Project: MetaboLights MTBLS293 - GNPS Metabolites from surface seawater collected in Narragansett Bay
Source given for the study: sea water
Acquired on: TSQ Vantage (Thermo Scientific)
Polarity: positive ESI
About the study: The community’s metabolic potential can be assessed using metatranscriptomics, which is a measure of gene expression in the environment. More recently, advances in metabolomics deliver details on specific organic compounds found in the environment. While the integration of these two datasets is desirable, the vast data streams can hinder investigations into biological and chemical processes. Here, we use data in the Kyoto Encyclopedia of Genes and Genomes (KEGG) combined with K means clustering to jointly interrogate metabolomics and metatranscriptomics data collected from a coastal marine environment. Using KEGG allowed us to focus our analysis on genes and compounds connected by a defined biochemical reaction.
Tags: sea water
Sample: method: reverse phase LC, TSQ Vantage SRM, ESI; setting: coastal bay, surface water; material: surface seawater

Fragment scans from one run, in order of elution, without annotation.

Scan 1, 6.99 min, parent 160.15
#mass/charge;Relative intensity
72.05;2
84.95;3
100.88;3
103.88;3
111.95;3
112.90;13
113.87;4
115.05;65
117.11;2
118.01;7
118.95;30
123.95;2
128.06;6
129.88;3
130.72;8
131.70;3
139.46;22
140.03;6
142.03;100
148.48;7
150.86;10
160.07;36

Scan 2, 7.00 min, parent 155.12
#mass/charge;Relative intensity
83.08;7
92.93;6
97.14;4
110.99;11
112.98;4
113.96;35
114.96;11
115.88;100
116.86;3
125.06;6
131.05;3
136.45;8
138.97;58
140.15;6
144.97;11
145.50;3
147.37;6
147.87;3

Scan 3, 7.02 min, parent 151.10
#mass/charge;Relative intensity
88.91;41
106.90;7
109.89;23
122.92;4
129.42;9
130.10;100
132.98;29
138.10;2
138.86;35
139.38;2

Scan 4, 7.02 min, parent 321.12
#mass/charge;Relative intensity
104.01;8
135.14;14
140.13;7
149.09;18
156.12;100
190.64;10
201.38;6
209.00;15
216.13;8
219.13;9
237.17;8
260.99;36
263.12;9
274.92;44
276.96;14
279.12;6
285.14;48
286.12;41
293.15;46
297.08;8
303.12;92
304.02;19

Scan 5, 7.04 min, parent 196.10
#mass/charge;Relative intensity
78.90;5
81.04;7
83.89;6
92.93;9
95.13;10
97.13;5
134.03;5
136.10;8
150.04;8
151.07;4
153.96;13
154.88;100
160.07;5
161.08;43
166.03;8
168.01;14
173.22;4
174.98;15
178.00;43
179.03;46
187.12;13
196.10;30

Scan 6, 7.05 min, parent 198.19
#mass/charge;Relative intensity
68.87;7
82.15;4
82.98;6
84.13;4
97.00;7
98.20;9
100.06;7
111.05;11
112.09;6
121.99;4
125.08;5
129.13;6
139.26;4
157.93;100
160.94;3
163.09;8
168.40;5
181.00;26
186.95;4
189.51;23
190.07;5
198.19;7

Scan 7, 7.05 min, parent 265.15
#mass/charge;Relative intensity
100.03;15
130.94;4
135.09;3
138.80;2
166.02;100
176.80;5
218.07;2
219.09;37
223.03;3
224.08;9
228.77;5
233.15;2
236.47;9
246.99;13
249.10;2

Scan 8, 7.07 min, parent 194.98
#mass/charge;Relative intensity
57.92;5
89.03;7
132.96;11
134.95;16
137.98;8
151.14;3
152.98;7
153.89;100
159.24;3
166.04;3
176.02;3
177.12;12
195.08;6

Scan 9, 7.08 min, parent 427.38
#mass/charge;Relative intensity
129.04;20
141.05;6
147.11;7
189.09;4
268.97;100
287.05;53
295.00;5
301.45;4
312.56;3
313.17;4
315.14;3
319.35;3
345.71;10
365.25;3
370.83;4
380.91;10
383.28;6
389.06;3
403.43;3
409.13;30
410.17;11
419.14;4

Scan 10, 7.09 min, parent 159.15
#mass/charge;Relative intensity
64.88;2
71.96;3
90.98;4
96.84;33
101.92;3
103.07;5
106.97;5
113.96;100
114.91;11
116.02;3
116.94;14
117.88;49
127.11;5
131.11;3
138.13;9
138.99;2
140.92;35
141.88;5
147.29;8
159.11;18

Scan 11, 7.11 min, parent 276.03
#mass/charge;Relative intensity
128.00;5
137.05;8
146.09;5
172.77;12
183.67;6
185.32;6
194.06;5
203.28;4
203.96;9
223.05;11
229.96;9
232.12;5
233.91;5
234.78;100
240.84;17
250.94;11
252.74;7
257.24;7
257.97;34
259.13;32
266.83;17
275.98;5

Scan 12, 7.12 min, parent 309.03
#mass/charge;Relative intensity
145.08;4
160.99;7
189.00;8
192.15;4
196.32;4
210.29;6
210.92;6
220.17;7
223.16;5
231.30;6
245.12;11
250.86;16
262.98;100
267.84;67
270.89;11
272.93;24
276.04;4
290.07;26
290.95;57
291.77;6
299.64;8
309.00;4

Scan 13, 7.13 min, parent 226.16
#mass/charge;Relative intensity
143.99;3
176.76;2
183.99;2
184.85;34
208.12;12
209.09;100
213.71;3
216.99;3
217.66;6
226.09;37

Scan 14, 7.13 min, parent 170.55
#mass/charge;Relative intensity
71.81;15
88.96;100
109.69;4
127.95;5
128.90;4
137.95;2
142.08;3
149.79;4
152.18;10
153.08;7

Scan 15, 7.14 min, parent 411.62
#mass/charge;Relative intensity
135.76;16
202.05;12
241.29;17
290.23;25
296.90;19
308.85;26
315.08;13
330.23;7
333.70;9
350.94;24
351.72;7
361.03;11
365.04;44
366.79;17
369.19;55
371.16;24
375.26;18
376.22;27
389.51;18
392.98;100
395.22;74
402.20;17

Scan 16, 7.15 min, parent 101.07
#mass/charge;Relative intensity
58.90;31
59.86;100
72.01;5
73.00;6
73.96;10
82.91;14
84.00;4
96.90;2

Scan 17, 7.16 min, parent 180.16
#mass/charge;Relative intensity
87.86;13
89.90;13
96.96;12
112.11;7
116.00;4
121.29;9
128.08;25
137.11;6
138.01;47
138.90;63
151.91;32
160.07;16
160.92;2
162.21;61
163.10;100
180.15;56

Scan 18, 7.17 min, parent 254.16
#mass/charge;Relative intensity
151.11;12
209.05;74
212.95;4
235.50;3
236.19;3
236.88;100
254.31;2

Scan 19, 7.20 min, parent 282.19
#mass/charge;Relative intensity
88.70;3
134.13;35
135.25;10
151.10;100
167.73;7
169.95;3
196.22;4
198.39;5
199.10;4
209.83;5
210.49;3
211.09;15
220.06;4
237.15;35
240.11;43
240.91;27
246.15;6
258.80;6
264.04;30
265.13;10
267.21;5
282.21;83

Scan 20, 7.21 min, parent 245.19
#mass/charge;Relative intensity
85.93;100
132.00;6
186.99;15
199.08;7
200.06;2
201.09;2
203.91;3
208.92;3
227.10;10
236.22;2
245.02;3

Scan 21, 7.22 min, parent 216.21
#mass/charge;Relative intensity
82.16;6
91.03;3
117.89;9
118.89;7
128.88;5
134.32;6
148.12;4
159.94;13
160.45;4
170.05;18
171.10;40
174.34;27
175.06;92
180.83;4
183.21;3
184.11;9
188.10;32
198.08;29
199.05;100
199.95;16
207.03;8
216.00;34

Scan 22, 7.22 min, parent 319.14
#mass/charge;Relative intensity
177.15;3
183.06;2
187.07;26
199.06;8
217.04;16
231.00;40
245.03;4
250.68;3
259.05;7
261.30;6
274.28;2
275.17;100
276.17;4
278.00;7
283.14;4
296.73;3
300.97;11
301.85;5
309.97;4
319.12;95

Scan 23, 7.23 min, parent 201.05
#mass/charge;Relative intensity
68.97;11
73.94;6
80.96;6
85.92;5
94.97;33
114.04;47
117.09;6
129.01;17
130.10;5
135.06;9
141.04;7
145.20;9
151.01;6
155.01;24
156.22;10
157.98;7
159.00;18
159.83;34
165.16;5
183.03;100
192.17;7
201.17;17

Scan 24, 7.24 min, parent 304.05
#mass/charge;Relative intensity
153.26;53
154.96;20
170.88;16
185.07;14
186.12;18
197.13;26
200.51;13
218.81;20
232.22;33
233.98;28
240.98;26
256.72;35
259.08;41
262.80;100
276.31;55
280.79;58
285.90;63
286.55;23
287.05;27
292.26;24
293.95;90
304.12;27

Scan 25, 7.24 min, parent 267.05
#mass/charge;Relative intensity
99.01;6
99.99;10
108.95;6
143.07;5
149.17;6
154.84;5
161.15;12
177.95;5
178.78;10
189.04;4
194.40;9
207.12;33
210.94;22
217.12;6
221.01;30
221.91;6
223.07;12
225.05;11
225.89;36
230.96;28
248.93;100
267.00;4

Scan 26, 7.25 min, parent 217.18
#mass/charge;Relative intensity
73.09;20
80.66;28
98.94;14
110.79;28
126.99;68
129.13;20
135.05;16
145.02;23
149.01;12
155.20;91
157.04;27
160.99;13
170.97;41
172.30;46
173.09;12
174.92;100
175.84;44
185.11;19
187.14;11
198.99;99
200.17;15
217.15;95

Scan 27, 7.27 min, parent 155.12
#mass/charge;Relative intensity
72.93;55
84.95;3
92.95;2
95.02;10
97.07;2
109.08;10
111.10;7
111.90;2
113.08;8
113.84;16
119.00;2
122.83;7
125.16;5
127.08;10
134.04;4
134.79;4
136.98;58
138.07;3
143.06;7
145.38;3
146.02;3
155.01;100

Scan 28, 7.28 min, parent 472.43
#mass/charge;Relative intensity
159.29;14
224.07;39
274.11;8
288.01;38
310.25;15
339.47;24
344.04;5
357.03;59
359.12;10
363.05;22
400.30;27
422.00;3
422.59;27
423.20;11
427.30;100
434.13;21
436.33;20
451.18;16
453.50;4
454.10;10
455.37;33
459.46;8

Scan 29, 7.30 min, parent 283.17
#mass/charge;Relative intensity
88.90;49
132.97;100
134.01;4
177.03;75
195.07;16
211.29;3
220.98;10
239.12;12
247.10;3
265.16;13
283.16;4

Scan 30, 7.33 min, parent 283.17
#mass/charge;Relative intensity
88.89;66
89.85;31
109.20;3
133.05;84
134.00;98
135.11;4
177.04;37
177.98;100
195.18;8
196.00;22
211.99;11
221.04;5
222.17;10
239.15;23
240.06;17
241.95;4
242.90;6
252.30;2
261.20;4
266.02;25
266.82;4
269.77;4

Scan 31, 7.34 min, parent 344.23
#mass/charge;Relative intensity
212.89;3
215.28;5
255.68;2
283.07;32
285.92;3
291.12;15
300.62;5
308.78;10
325.29;4
326.10;100
327.04;10
335.43;3
336.40;3

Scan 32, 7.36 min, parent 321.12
#mass/charge;Relative intensity
142.98;8
149.01;24
156.18;71
190.97;21
201.12;6
214.18;7
222.11;5
232.87;6
237.08;8
238.04;5
256.99;5
259.23;18
260.64;16
261.21;47
274.94;67
277.07;12
278.36;9
279.49;17
284.97;100
302.22;29
303.12;34
321.10;6

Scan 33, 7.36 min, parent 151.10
#mass/charge;Relative intensity
88.90;46
107.01;5
109.88;24
129.44;21
130.16;100
132.94;33
137.76;2
138.27;5
138.83;34
139.42;5
151.06;8

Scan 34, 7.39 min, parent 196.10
#mass/charge;Relative intensity
83.92;8
88.95;9
89.95;11
93.21;5
94.93;18
96.91;6
108.19;5
123.07;6
134.03;18
135.02;10
135.89;8
137.07;10
137.97;9
140.04;5
154.01;30
154.97;100
160.97;58
166.97;7
174.57;6
178.05;50
178.91;67
196.18;34

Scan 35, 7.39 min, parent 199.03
#mass/charge;Relative intensity
68.87;24
71.94;14
78.94;12
80.98;26
82.96;63
85.96;12
92.94;22
94.96;26
96.97;60
99.99;23
106.94;36
111.00;26
113.95;13
120.97;33
124.96;13
128.09;19
157.97;50
163.18;15
181.10;19
189.49;17
190.09;13
199.18;100

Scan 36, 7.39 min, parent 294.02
#mass/charge;Relative intensity
130.15;7
160.29;5
164.12;4
166.16;4
185.07;6
191.53;6
220.42;4
225.57;6
227.06;5
231.03;6
237.12;9
251.21;6
252.31;5
252.89;100
262.38;4
269.95;6
270.80;11
275.28;13
275.97;16
276.48;30
277.21;7
277.98;5

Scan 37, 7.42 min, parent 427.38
#mass/charge;Relative intensity
129.01;21
141.25;5
146.27;2
149.24;13
213.21;3
251.00;5
268.66;85
269.21;100
287.01;80
296.73;5
314.93;6
337.03;3
364.17;11
364.80;4
366.96;2
380.86;4
382.06;11
390.85;15
397.87;2
399.15;5
409.08;22

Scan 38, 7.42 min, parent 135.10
#mass/charge;Relative intensity
62.95;3
72.90;49
88.82;100
106.98;5
114.52;4
117.00;60
125.85;3
135.05;2

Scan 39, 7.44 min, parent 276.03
#mass/charge;Relative intensity
127.00;4
162.95;3
177.05;2
197.04;11
199.12;2
208.34;4
213.29;3
223.11;6
225.26;10
230.03;3
231.20;3
232.13;3
233.67;21
234.93;100
239.79;4
240.43;6
240.97;16
250.03;3
251.95;3
252.73;7
253.31;7
259.03;19

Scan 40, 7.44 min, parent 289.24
#mass/charge;Relative intensity
141.12;8
156.07;11
157.92;15
194.98;10
197.54;7
216.99;18
220.59;7
226.76;8
227.28;6
228.95;5
231.20;8
242.97;26
243.87;26
247.15;24
247.77;63
251.09;9
253.15;30
266.14;23
267.18;19
271.11;100
272.40;19
289.06;26

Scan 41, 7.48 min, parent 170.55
#mass/charge;Relative intensity
71.93;17
88.90;100
111.00;3
112.09;3
127.07;2
128.95;2
143.09;2
149.67;9
152.05;7
153.05;11
158.50;3

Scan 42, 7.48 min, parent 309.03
#mass/charge;Relative intensity
153.82;2
197.11;2
246.06;2
249.12;7
254.28;2
262.09;2
262.88;100
266.86;2
267.90;37
270.91;4
272.37;6
273.02;10
279.84;6
283.17;2
285.53;5
290.08;4
291.10;37
308.82;4

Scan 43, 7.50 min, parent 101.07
#mass/charge;Relative intensity
54.97;10
56.00;3
58.83;40
59.89;100
72.90;6
73.95;10
82.87;68
83.97;17
101.11;3

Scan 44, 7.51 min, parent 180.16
#mass/charge;Relative intensity
87.99;36
103.17;6
110.07;29
116.00;18
117.13;6
120.03;29
120.96;8
134.87;7
136.06;31
137.92;15
139.01;31
151.01;15
152.09;52
156.40;41
159.51;92
162.08;100
163.19;42
164.76;22
165.28;10
168.45;18
171.18;52
180.20;37

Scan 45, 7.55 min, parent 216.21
#mass/charge;Relative intensity
76.01;5
95.04;5
100.01;6
110.12;7
118.98;6
140.81;8
149.08;6
156.18;9
170.28;17
171.22;32
172.03;11
173.12;5
174.21;13
174.86;100
179.56;13
188.17;18
191.78;5
198.11;68
198.73;27
200.96;7
202.26;9
216.19;52

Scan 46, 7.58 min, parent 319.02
#mass/charge;Relative intensity
134.14;6
155.16;3
171.10;6
187.11;3
201.78;7
213.18;3
215.21;6
233.17;3
235.01;5
247.26;3
261.16;100
273.11;8
275.12;9
277.03;23
277.86;21
287.05;6
297.24;7
300.58;6
301.27;21
301.89;4
304.16;9
318.97;4

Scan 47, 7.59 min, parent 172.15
#mass/charge;Relative intensity
71.85;14
72.76;2
88.90;47
89.93;30
112.02;2
114.26;2
115.91;7
125.85;100
127.19;4
130.04;10
130.94;7
151.22;3
154.00;19
155.11;16
159.77;3
160.38;4
162.89;3
172.14;36

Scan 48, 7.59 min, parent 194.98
#mass/charge;Relative intensity
57.86;5
88.90;10
132.95;10
134.90;13
137.98;7
149.09;3
151.02;2
152.90;6
153.88;100
159.13;4
163.02;3
174.18;3
177.06;16
195.20;5

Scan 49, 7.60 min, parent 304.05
#mass/charge;Relative intensity
109.28;10
131.06;14
132.32;11
191.12;10
218.45;7
222.41;19
231.30;21
241.20;7
245.12;45
247.44;42
259.05;88
260.87;6
262.65;100
263.17;94
268.91;34
272.07;23
280.93;15
284.88;30
285.53;28
286.20;46
286.87;55
304.16;32

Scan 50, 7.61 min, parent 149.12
#mass/charge;Relative intensity
72.96;100
93.04;3
105.02;4
107.12;13
107.85;8
116.71;2
121.04;16
122.12;5
126.19;2
128.22;47
130.90;35
136.63;8
149.01;89

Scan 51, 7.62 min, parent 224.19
#mass/charge;Relative intensity
93.08;11
112.03;6
118.99;4
120.84;26
136.95;4
164.21;5
164.93;80
177.11;8
177.93;85
179.17;63
182.17;3
182.84;100
186.17;4
189.57;3
193.96;7
196.20;4
200.64;8
202.60;6
206.09;13
207.10;50
218.85;6
224.17;20

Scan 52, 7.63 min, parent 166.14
#mass/charge;Relative intensity
85.18;3
94.88;2
104.01;6
108.98;4
114.05;4
120.06;6
123.07;4
123.95;5
125.03;23
126.16;8
138.10;14
139.12;6
145.50;4
148.05;33
149.00;100
153.65;6
154.48;15
156.90;8
165.98;19

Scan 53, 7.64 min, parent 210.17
#mass/charge;Relative intensity
137.84;5
150.14;11
151.59;9
154.11;31
163.50;4
164.08;9
167.24;5
168.00;19
168.93;100
173.95;16
175.18;16
178.13;4
180.08;5
182.19;6
183.18;8
188.63;8
189.57;13
192.09;46
193.00;72
194.15;22
201.19;11
210.13;34

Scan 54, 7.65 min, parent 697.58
#mass/charge;Relative intensity
279.21;7
344.03;24
351.32;15
438.05;17
498.33;22
574.29;12
603.09;40
661.39;20
669.41;25
675.07;100
679.25;5
680.04;22
682.56;62

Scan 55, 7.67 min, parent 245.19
#mass/charge;Relative intensity
85.99;100
132.13;9
187.03;12
199.13;26
200.00;4
201.02;2
203.90;2
227.18;15

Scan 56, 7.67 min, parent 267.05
#mass/charge;Relative intensity
92.96;6
98.15;8
107.15;13
151.37;15
178.20;8
182.15;13
185.16;14
189.08;8
201.24;8
204.31;16
207.99;12
220.30;9
221.00;100
221.67;9
222.25;7
225.10;13
225.82;41
231.05;13
231.58;11
249.15;75
250.95;9
257.62;8

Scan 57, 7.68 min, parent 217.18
#mass/charge;Relative intensity
72.88;21
111.04;8
125.07;10
127.15;28
144.00;100
145.12;12
154.99;33
157.08;22
166.02;8
170.95;85
173.10;64
174.03;28
174.93;64
175.99;31
180.96;10
185.11;20
193.10;16
195.90;7
198.95;58
199.90;18
208.16;19
217.07;33

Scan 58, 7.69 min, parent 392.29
#mass/charge;Relative intensity
148.91;100
149.99;40
167.03;27
168.02;10
260.58;13
261.58;9
278.64;5
279.24;15
279.93;28
305.14;3
307.79;3
335.41;3
356.29;3
374.24;8
375.06;9
382.63;2

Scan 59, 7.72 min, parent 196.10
#mass/charge;Relative intensity
83.94;6
95.09;6
98.01;6
112.10;4
118.88;6
149.19;8
149.93;8
150.83;4
151.39;5
152.06;10
153.06;4
153.88;24
154.77;100
161.11;53
168.00;10
174.84;5
175.59;6
178.01;32
178.95;32
186.64;4
187.17;5
196.14;37

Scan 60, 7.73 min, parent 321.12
#mass/charge;Relative intensity
156.08;63
177.12;9
190.95;66
219.19;10
249.83;8
257.03;6
258.99;6
260.97;96
265.48;7
275.09;42
276.37;18
276.98;9
279.24;11
279.96;31
285.04;100
286.03;13
292.57;18
297.74;13
303.06;45
312.57;19
314.68;14
321.15;6

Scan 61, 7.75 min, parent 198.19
#mass/charge;Relative intensity
68.93;3
69.93;4
78.80;3
82.98;3
83.95;3
97.08;4
98.14;4
106.98;4
108.11;4
111.00;7
120.98;3
129.05;3
155.87;3
157.02;4
157.95;100
161.03;3
163.09;5
168.39;4
178.16;7
181.00;12
189.72;49
198.30;7

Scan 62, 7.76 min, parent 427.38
#mass/charge;Relative intensity
129.01;39
140.75;2
146.90;10
189.20;3
239.32;5
268.52;7
269.08;100
287.00;40
287.69;4
297.11;4
301.05;5
315.29;5
345.68;3
355.17;2
364.07;5
366.95;3
373.05;6
373.78;2
380.71;4
388.95;4
390.64;4
409.33;3

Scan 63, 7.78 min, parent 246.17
#mass/charge;Relative intensity
86.12;5
118.79;6
132.08;9
133.23;19
143.18;9
176.29;3
182.98;27
186.17;7
187.11;5
188.12;15
192.95;5
200.08;6
201.04;2
204.10;6
204.93;24
208.00;5
210.88;38
219.11;3
228.04;72
229.18;100
237.60;9
246.26;19
